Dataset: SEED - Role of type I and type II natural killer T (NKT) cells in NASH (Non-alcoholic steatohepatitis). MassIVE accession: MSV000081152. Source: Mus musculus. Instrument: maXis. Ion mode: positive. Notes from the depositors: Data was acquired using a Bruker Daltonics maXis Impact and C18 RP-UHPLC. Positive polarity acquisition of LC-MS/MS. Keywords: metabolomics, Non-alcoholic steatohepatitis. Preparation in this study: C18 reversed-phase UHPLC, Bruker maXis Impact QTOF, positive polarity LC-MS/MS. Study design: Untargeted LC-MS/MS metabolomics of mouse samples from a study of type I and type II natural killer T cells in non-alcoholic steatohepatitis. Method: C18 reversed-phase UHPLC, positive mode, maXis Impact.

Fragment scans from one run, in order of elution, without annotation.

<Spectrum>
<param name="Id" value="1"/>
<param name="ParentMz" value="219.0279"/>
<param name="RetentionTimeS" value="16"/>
<mz>190.989 164.992 163.994 162.993 161.030 159.015 149.029 149.012 147.013 144.982 143.018 137.031 131.019 130.004 129.004 121.018 119.019 113.009 111.004 101.009 84.961 84.081</mz>
<intensity>344 130 127 729 273 132 131 154 990 215 345 173 258 134 999 133 840 155 197 699 149 146</intensity>
</Spectrum>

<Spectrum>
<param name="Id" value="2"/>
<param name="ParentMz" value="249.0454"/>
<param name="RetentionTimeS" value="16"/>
<mz>232.118 189.024 173.030 163.028 161.031 159.013 155.020 149.011 148.016 147.014 144.020 143.019 137.029 131.019 131.002 130.005 129.004 121.018 120.020 119.019 113.008 101.009</mz>
<intensity>80 116 117 101 666 149 101 116 175 999 119 855 138 223 100 77 998 86 107 569 107 558</intensity>
</Spectrum>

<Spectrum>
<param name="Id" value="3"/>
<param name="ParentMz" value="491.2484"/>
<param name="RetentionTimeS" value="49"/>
<mz>491.247 417.163 329.991 306.132 305.133 292.088 272.142 240.170 235.055 222.159 201.067 198.165 169.098 130.083 129.141 127.087 84.083</mz>
<intensity>999 47 56 261 61 65 169 244 48 126 282 51 198 56 55 59 75</intensity>
</Spectrum>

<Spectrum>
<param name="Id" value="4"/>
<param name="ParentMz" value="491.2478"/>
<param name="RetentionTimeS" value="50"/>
<mz>491.246 449.234 308.124 307.133 306.131 272.145 252.083 241.172 240.170 222.159 201.071 200.083 198.160 171.146 169.097 129.138 127.086 84.082</mz>
<intensity>999 44 39 43 167 112 42 88 225 115 265 64 40 40 317 139 103 59</intensity>
</Spectrum>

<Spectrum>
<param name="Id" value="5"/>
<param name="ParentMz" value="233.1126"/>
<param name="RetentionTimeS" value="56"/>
<mz>230.929 216.941 212.920 208.930 198.929 186.936 168.925 122.063 116.070 110.071 100.076 95.061 86.097 84.962 84.046</mz>
<intensity>269 999 377 269 985 402 458 290 807 430 482 419 272 297 412</intensity>
</Spectrum>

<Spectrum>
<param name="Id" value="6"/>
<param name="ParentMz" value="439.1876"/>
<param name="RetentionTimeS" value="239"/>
<mz>439.193 422.165 323.092 298.108 293.204 292.203 291.065 275.175 256.061 221.128 213.124 206.116 204.102 203.121 201.054 148.047 147.044 132.067 129.103 120.081 119.050 86.097</mz>
<intensity>160 226 400 171 155 428 125 234 304 97 90 136 839 88 531 150 999 238 94 120 142 144</intensity>
</Spectrum>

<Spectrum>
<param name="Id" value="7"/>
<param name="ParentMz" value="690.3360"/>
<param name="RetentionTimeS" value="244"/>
<mz>504.210 478.220 460.214 443.208 442.207 424.190 394.178 347.129 329.118 326.208 311.108 281.092 266.107 248.094 214.126 213.124 116.072</mz>
<intensity>38 36 55 30 58 81 43 67 138 44 49 30 38 31 121 999 55</intensity>
</Spectrum>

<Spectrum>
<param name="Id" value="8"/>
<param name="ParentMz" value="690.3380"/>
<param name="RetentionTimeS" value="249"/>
<mz>478.220 460.213 442.202 424.194 394.178 365.139 347.128 329.116 319.131 311.106 301.122 281.095 214.126 213.123 116.071</mz>
<intensity>30 35 51 47 36 31 82 114 33 53 33 32 125 999 36</intensity>
</Spectrum>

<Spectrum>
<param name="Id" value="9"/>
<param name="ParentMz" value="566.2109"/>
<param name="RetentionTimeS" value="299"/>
<mz>564.352 563.352 561.202 545.195 544.199 543.194 527.195 526.184 525.184 507.171 464.242 463.237 447.236 446.229 445.226 429.230 428.220 427.217 410.208 409.205</mz>
<intensity>36 61 39 79 160 622 42 98 379 59 37 136 42 259 999 32 140 436 39 143</intensity>
</Spectrum>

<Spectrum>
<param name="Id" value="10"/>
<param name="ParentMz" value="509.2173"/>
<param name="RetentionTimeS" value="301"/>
<mz>507.306 507.265 492.307 489.302 429.254 427.249 413.260 412.253 412.206 411.251 411.175 409.236 217.157 185.076 184.073 180.104 173.132 166.061 161.134 159.116 147.116 133.101</mz>
<intensity>73 46 41 65 52 41 73 282 36 999 39 64 36 83 516 36 39 37 38 49 46 41</intensity>
</Spectrum>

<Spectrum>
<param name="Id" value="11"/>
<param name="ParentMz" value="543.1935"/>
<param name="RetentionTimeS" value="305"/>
<mz>543.193 541.317 541.264 527.194 526.187 525.180 464.243 463.234 447.234 446.229 445.225 443.192 431.238 429.228 428.217 427.210 425.180 413.224 411.217 409.180 371.260 184.074</mz>
<intensity>860 266 92 377 125 356 130 206 117 236 999 202 159 175 146 372 142 104 110 121 112 236</intensity>
</Spectrum>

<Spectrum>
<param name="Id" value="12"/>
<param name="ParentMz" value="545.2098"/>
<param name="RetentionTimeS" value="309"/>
<mz>545.208 543.329 529.200 528.202 527.197 510.194 509.189 491.175 469.210 465.255 448.246 447.242 430.237 429.233 427.195 412.225 411.220 409.185 393.211 373.277 356.266 355.263</mz>
<intensity>393 182 100 274 999 52 217 125 95 113 124 467 154 437 157 99 429 151 124 78 162 868</intensity>
</Spectrum>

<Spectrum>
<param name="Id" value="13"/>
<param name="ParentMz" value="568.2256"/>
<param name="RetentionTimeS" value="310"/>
<mz>547.211 546.213 545.210 529.198 528.203 527.199 510.191 509.188 491.178 466.256 465.253 448.244 447.242 445.225 430.235 429.232 412.224 411.221 394.213 393.211 355.264</mz>
<intensity>33 104 389 88 269 999 56 214 101 33 137 102 441 30 97 373 98 371 37 107 53</intensity>
</Spectrum>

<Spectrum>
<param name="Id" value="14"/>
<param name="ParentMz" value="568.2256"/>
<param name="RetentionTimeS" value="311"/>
<mz>547.214 546.211 545.210 529.201 528.203 527.199 510.193 509.189 492.181 491.178 466.257 465.252 448.246 447.242 445.225 430.237 429.232 412.224 411.221 393.210 355.264</mz>
<intensity>39 102 422 86 271 999 63 222 38 100 37 140 105 421 47 118 405 115 370 107 72</intensity>
</Spectrum>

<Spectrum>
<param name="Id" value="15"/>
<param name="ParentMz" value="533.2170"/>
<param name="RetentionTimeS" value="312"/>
<mz>533.216 531.315 531.199 530.342 481.249 436.254 435.250 418.241 417.237 415.323 415.240 414.268 413.267 355.263 160.950 144.934 142.939</mz>
<intensity>152 47 53 38 33 46 132 70 313 52 97 42 118 57 33 36 999</intensity>
</Spectrum>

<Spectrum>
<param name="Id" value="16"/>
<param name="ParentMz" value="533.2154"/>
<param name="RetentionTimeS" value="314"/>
<mz>533.217 531.357 531.198 530.351 484.265 483.263 481.248 479.237 466.259 465.252 448.246 447.244 436.250 435.249 429.235 418.243 417.237 415.242 413.268 355.266 144.936 142.939</mz>
<intensity>249 149 36 124 94 374 50 41 51 186 44 114 51 186 74 50 187 70 55 70 40 999</intensity>
</Spectrum>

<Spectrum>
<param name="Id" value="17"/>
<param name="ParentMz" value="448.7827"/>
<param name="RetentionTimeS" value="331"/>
<mz>447.241 446.233 445.227 430.235 429.231 427.217 411.217 373.275 356.269 355.264 353.244 203.179 199.149 195.139 161.134 159.116 145.101 135.115 133.104 121.102 107.087 95.087</mz>
<intensity>999 93 384 115 386 89 117 86 119 417 93 92 95 91 83 223 102 82 90 81 110 112</intensity>
</Spectrum>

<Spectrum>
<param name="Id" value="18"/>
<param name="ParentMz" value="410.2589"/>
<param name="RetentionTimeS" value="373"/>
<mz>401.260 392.238 370.883 356.268 355.265 337.256 310.266 309.259 227.184 227.143 213.164 199.147 185.131 175.149 166.082 159.118 149.135 147.116 145.104 133.102 121.103 95.087</mz>
<intensity>146 166 463 275 431 232 163 999 154 151 229 146 247 224 154 148 221 166 393 204 249 199</intensity>
</Spectrum>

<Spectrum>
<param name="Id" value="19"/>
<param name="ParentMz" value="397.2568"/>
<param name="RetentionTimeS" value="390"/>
<mz>397.257 395.281 380.314 358.284 357.278 263.200 215.181 161.136 149.132 147.118 135.114 131.085 121.099 107.086 93.072</mz>
<intensity>999 31 36 40 121 33 33 32 57 40 32 61 36 33 36</intensity>
</Spectrum>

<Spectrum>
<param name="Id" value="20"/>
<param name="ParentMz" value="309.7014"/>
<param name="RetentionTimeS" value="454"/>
<mz>257.170 248.163 240.161 239.156 231.157 230.151 226.152 219.140 213.140 189.163 187.147 173.133 159.119 147.119 141.022 133.102 131.086 123.116 121.103 119.084 95.086 93.071</mz>
<intensity>41 224 51 999 81 193 42 120 57 39 38 38 44 77 64 73 37 53 52 43 53 40</intensity>
</Spectrum>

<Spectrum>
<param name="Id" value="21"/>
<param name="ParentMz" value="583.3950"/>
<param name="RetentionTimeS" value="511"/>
<mz>583.894 583.395</mz>
<intensity>680 999</intensity>
</Spectrum>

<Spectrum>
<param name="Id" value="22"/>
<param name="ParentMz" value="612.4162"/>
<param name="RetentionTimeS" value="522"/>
<mz>612.415 175.133</mz>
<intensity>999 45</intensity>
</Spectrum>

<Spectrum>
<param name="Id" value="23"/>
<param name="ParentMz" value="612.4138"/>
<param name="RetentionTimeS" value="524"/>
<mz>612.813 612.414</mz>
<intensity>27 999</intensity>
</Spectrum>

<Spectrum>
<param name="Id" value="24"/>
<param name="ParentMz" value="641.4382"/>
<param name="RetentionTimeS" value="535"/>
<mz>641.438 117.091</mz>
<intensity>999 56</intensity>
</Spectrum>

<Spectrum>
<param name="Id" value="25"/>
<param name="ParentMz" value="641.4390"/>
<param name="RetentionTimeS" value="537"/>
<mz>641.437 157.102 117.093</mz>
<intensity>999 36 57</intensity>
</Spectrum>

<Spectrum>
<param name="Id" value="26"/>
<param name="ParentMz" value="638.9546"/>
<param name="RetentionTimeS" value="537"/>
<mz>117.091</mz>
<intensity>999</intensity>
</Spectrum>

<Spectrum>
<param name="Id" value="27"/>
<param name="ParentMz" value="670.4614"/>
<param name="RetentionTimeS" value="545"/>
<mz>670.458 233.171 117.091</mz>
<intensity>999 48 81</intensity>
</Spectrum>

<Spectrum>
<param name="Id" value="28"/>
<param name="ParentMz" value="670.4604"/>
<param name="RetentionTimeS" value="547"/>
<mz>670.459 175.132</mz>
<intensity>999 35</intensity>
</Spectrum>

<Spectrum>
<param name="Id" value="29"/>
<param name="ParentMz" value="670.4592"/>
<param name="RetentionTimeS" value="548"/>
<mz>670.458 175.133 117.091</mz>
<intensity>999 53 37</intensity>
</Spectrum>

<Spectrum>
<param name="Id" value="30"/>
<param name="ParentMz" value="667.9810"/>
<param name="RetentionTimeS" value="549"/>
<mz>233.174 175.132 117.091</mz>
<intensity>666 613 999</intensity>
</Spectrum>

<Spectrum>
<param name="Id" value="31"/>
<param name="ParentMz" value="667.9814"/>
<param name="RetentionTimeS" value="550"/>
<mz>117.096</mz>
<intensity>999</intensity>
</Spectrum>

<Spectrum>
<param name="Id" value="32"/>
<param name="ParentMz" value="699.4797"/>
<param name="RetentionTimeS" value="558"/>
<mz>699.478 175.133 117.092</mz>
<intensity>999 34 50</intensity>
</Spectrum>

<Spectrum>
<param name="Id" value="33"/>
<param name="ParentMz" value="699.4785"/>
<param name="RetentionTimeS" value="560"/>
<mz>699.477 313.201 233.175 175.131</mz>
<intensity>999 35 73 58</intensity>
</Spectrum>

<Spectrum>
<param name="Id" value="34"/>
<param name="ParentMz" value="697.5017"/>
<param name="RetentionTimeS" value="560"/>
<mz>233.174 186.120 184.890 175.131 117.091</mz>
<intensity>336 298 294 343 999</intensity>
</Spectrum>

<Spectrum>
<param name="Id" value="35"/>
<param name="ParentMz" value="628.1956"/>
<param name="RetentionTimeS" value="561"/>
<mz>429.088 373.089 371.101 361.025 360.030 359.028 357.069 356.072 355.070 341.017 301.060 300.064 299.062 297.084 286.009 285.009 281.051 266.999 225.043 224.064 223.063 73.049</mz>
<intensity>78 64 232 76 82 232 191 364 999 65 77 120 498 106 93 354 139 109 269 128 553 109</intensity>
</Spectrum>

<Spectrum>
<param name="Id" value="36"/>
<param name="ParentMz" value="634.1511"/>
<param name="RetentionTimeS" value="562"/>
<mz>634.148 432.092 374.095 372.104 361.026 359.068 359.030 358.073 357.070 356.069 355.069 302.056 301.061 300.062 299.065 287.008 286.010 227.047 226.059 225.061 224.065 223.064</mz>
<intensity>999 72 113 104 112 240 131 257 265 185 211 105 230 219 141 82 139 77 125 196 133 249</intensity>
</Spectrum>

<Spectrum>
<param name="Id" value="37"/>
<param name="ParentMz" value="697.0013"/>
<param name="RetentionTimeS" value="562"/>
<mz>694.475 233.177 175.132 117.091 115.075</mz>
<intensity>315 392 999 972 346</intensity>
</Spectrum>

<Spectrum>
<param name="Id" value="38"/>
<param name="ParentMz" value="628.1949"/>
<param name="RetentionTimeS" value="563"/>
<mz>429.090 372.105 371.100 360.031 359.029 357.068 356.071 355.070 301.058 300.062 299.062 297.083 286.008 285.010 281.053 266.998 225.043 224.064 223.064 167.054 149.047 73.048</mz>
<intensity>92 95 211 88 265 161 413 999 76 157 556 88 101 408 120 135 290 104 534 76 79 106</intensity>
</Spectrum>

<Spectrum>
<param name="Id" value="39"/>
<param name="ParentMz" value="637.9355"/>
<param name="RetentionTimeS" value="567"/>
<mz>636.160 635.150 617.398 390.853 87.045</mz>
<intensity>562 999 607 671 878</intensity>
</Spectrum>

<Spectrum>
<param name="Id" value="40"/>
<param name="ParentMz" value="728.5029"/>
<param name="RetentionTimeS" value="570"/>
<mz>728.499 233.176 175.134 117.091</mz>
<intensity>999 24 48 62</intensity>
</Spectrum>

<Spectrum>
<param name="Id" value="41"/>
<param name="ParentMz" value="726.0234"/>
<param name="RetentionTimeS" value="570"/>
<mz>233.174 175.135 117.092</mz>
<intensity>639 999 519</intensity>
</Spectrum>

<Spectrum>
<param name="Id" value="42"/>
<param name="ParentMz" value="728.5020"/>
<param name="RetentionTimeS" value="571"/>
<mz>728.499 291.216 233.177 186.124 175.130 117.092</mz>
<intensity>999 20 21 28 48 37</intensity>
</Spectrum>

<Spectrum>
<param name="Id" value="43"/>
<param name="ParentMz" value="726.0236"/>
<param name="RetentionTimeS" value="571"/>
<mz>447.287 429.281 233.172 186.125 175.132 117.094</mz>
<intensity>398 443 581 999 719 708</intensity>
</Spectrum>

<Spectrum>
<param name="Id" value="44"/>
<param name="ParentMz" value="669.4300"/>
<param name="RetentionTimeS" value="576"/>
<mz>669.429 646.932 646.418 203.127 87.045</mz>
<intensity>999 38 67 34 122</intensity>
</Spectrum>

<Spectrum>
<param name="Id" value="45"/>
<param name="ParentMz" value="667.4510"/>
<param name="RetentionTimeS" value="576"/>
<mz>665.436 646.933 646.435 417.240 87.045</mz>
<intensity>388 363 377 384 999</intensity>
</Spectrum>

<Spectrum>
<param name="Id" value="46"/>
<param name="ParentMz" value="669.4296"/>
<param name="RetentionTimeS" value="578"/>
<mz>669.430 646.931 87.044</mz>
<intensity>999 56 114</intensity>
</Spectrum>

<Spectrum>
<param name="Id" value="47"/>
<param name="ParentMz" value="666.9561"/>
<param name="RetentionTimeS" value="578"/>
<mz>646.928 646.434 341.194 311.289 203.126 87.046</mz>
<intensity>271 325 274 274 366 999</intensity>
</Spectrum>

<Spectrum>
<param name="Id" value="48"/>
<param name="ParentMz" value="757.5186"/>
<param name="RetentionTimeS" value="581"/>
<mz>757.524 291.213 186.126 175.135 117.092</mz>
<intensity>999 35 26 37 50</intensity>
</Spectrum>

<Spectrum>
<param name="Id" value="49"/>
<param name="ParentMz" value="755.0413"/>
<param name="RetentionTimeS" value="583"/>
<mz>642.681 233.179 175.132 117.091 87.043</mz>
<intensity>185 232 704 999 174</intensity>
</Spectrum>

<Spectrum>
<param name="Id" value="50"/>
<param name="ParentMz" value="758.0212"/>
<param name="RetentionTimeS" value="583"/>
<mz>758.019 756.505 389.248 371.232 291.214 233.177 215.145 186.122 175.132 117.091</mz>
<intensity>999 81 29 23 29 40 24 27 50 68</intensity>
</Spectrum>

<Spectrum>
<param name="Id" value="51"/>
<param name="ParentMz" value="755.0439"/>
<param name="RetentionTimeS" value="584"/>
<mz>505.336 313.196 255.156 233.176 186.127 175.134 117.091</mz>
<intensity>283 252 289 965 329 517 999</intensity>
</Spectrum>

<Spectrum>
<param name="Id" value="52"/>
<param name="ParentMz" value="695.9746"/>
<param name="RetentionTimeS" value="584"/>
<mz>693.455 200.120 117.092 87.045</mz>
<intensity>313 458 303 999</intensity>
</Spectrum>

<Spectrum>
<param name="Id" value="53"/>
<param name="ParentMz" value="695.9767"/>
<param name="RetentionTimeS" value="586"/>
<mz>675.934 675.449 203.130 175.136 117.089 87.045</mz>
<intensity>167 347 203 122 173 999</intensity>
</Spectrum>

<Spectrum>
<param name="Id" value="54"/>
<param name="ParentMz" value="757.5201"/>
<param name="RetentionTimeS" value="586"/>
<mz>757.521 563.379 447.297 444.775 234.174 117.090</mz>
<intensity>999 27 22 24 23 46</intensity>
</Spectrum>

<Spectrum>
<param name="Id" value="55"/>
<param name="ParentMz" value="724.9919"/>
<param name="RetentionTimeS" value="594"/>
<mz>704.981 704.466 319.208 203.129 145.085 87.045 81.033</mz>
<intensity>166 248 221 322 169 999 171</intensity>
</Spectrum>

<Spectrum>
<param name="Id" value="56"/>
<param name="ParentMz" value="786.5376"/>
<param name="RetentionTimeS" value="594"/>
<mz>786.541 783.195 737.490 313.196 291.216 233.178 215.146 186.123 176.134 175.133 117.091 115.078</mz>
<intensity>999 22 26 32 23 26 23 54 23 68 114 28</intensity>
</Spectrum>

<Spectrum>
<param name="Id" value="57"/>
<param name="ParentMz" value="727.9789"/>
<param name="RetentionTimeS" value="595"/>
<mz>727.976 725.827 725.500 725.160 704.970 704.473 533.331 417.250 284.815 255.160 203.125 145.085 87.046</mz>
<intensity>999 38 72 42 34 74 56 35 34 35 47 46 155</intensity>
</Spectrum>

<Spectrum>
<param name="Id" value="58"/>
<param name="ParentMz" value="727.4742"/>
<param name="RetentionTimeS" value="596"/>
<mz>727.474 725.837 725.496 704.977 704.466 261.174 229.143 87.045</mz>
<intensity>999 64 29 26 48 35 25 165</intensity>
</Spectrum>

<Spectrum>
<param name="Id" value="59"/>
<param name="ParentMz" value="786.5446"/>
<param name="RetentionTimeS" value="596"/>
<mz>786.543 783.541 621.416 389.254 313.196 244.165 234.177 233.172 186.126 175.135 117.092</mz>
<intensity>999 20 28 50 20 19 20 37 27 41 99</intensity>
</Spectrum>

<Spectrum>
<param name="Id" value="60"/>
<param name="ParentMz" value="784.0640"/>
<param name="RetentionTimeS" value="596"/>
<mz>563.380 291.219 233.175 215.142 186.123 175.134 117.091 115.077</mz>
<intensity>320 241 414 244 235 999 628 238</intensity>
</Spectrum>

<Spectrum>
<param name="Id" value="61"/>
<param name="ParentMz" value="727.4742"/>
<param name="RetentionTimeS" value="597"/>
<mz>727.475 725.830 725.484 725.152 704.975 203.129 175.133 87.046</mz>
<intensity>999 56 62 72 70 36 37 190</intensity>
</Spectrum>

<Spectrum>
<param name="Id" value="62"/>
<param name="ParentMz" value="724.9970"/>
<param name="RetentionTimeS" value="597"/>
<mz>705.459 704.979 203.127 117.092 87.045</mz>
<intensity>265 365 377 268 999</intensity>
</Spectrum>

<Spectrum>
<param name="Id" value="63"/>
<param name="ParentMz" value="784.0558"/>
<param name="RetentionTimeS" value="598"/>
<mz>389.257 313.194 233.172 215.145 186.122 175.135 117.092 99.082</mz>
<intensity>597 716 858 604 999 902 992 567</intensity>
</Spectrum>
